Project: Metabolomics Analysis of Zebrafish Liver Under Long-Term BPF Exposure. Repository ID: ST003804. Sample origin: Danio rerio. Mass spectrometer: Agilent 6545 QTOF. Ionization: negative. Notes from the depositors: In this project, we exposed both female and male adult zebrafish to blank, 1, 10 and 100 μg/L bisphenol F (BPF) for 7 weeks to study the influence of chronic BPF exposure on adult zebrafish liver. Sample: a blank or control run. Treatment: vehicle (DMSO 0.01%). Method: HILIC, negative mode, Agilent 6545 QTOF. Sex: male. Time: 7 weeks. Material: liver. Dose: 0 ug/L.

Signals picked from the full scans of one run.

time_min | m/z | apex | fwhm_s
4.64 | 162.1 | 7.5e2 | 5
4.64 | 159.1 | 5.0e2 | 5
4.64 | 173.1 | 3.9e2 | 5
4.65 | 203.1 | 6.9e2 | 6
4.65 | 322.0 | 4.9e2 | 4
4.65 | 115.1 | 4.2e2 | 13
4.65 | 187.1 | 4.1e2 | 5
4.67 | 272.9 | 4.1e2 | 27
4.68 | 208.9 | 4.6e2 | 8
4.72 | 157.1 | 4.1e2 | 19
4.73 | 270.9 | 1.2e3 | 8
4.73 | 140.9 | 5.4e2 | 6
4.75 | 80.9 | 6.3e3 | 8
4.75 | 78.9 | 5.4e3 | 8
4.75 | 254.9 | 3.2e3 | 8
4.75 | 252.9 | 3.0e3 | 8
4.75 | 272.9 | 1.2e3 | 6
4.75 | 332.9 | 6.3e2 | 6
4.75 | 143.0 | 5.5e2 | 6
4.77 | 283.2 | 7.8e2 | 116
4.77 | 330.9 | 5.3e2 | 6
4.78 | 87.0 | 4.0e2 | 18
4.82 | 171.0 | 1.0e3 | 22
4.82 | 115.1 | 4.4e2 | 14
4.83 | 146.1 | 4.6e2 | 5
4.83 | 143.1 | 4.3e2 | 9
4.83 | 101.0 | 3.8e2 | 32
4.85 | 173.0 | 5.1e3 | 11
4.85 | 336.9 | 9.2e2 | 20
4.85 | 215.1 | 6.1e2 | 30
4.87 | 154.9 | 9.3e2 | 18
4.87 | 153.0 | 7.7e2 | 7
4.87 | 310.9 | 4.9e2 | 7
4.88 | 311.2 | 4.0e2 | 9
4.90 | 194.9 | 1.6e3 | 108
4.90 | 174.0 | 6.8e2 | 11
4.90 | 174.9 | 4.5e2 | 13
4.92 | 105.0 | 4.1e2 | 6
4.93 | 116.1 | 1.4e3 | 8
4.95 | 125.9 | 5.4e2 | 21
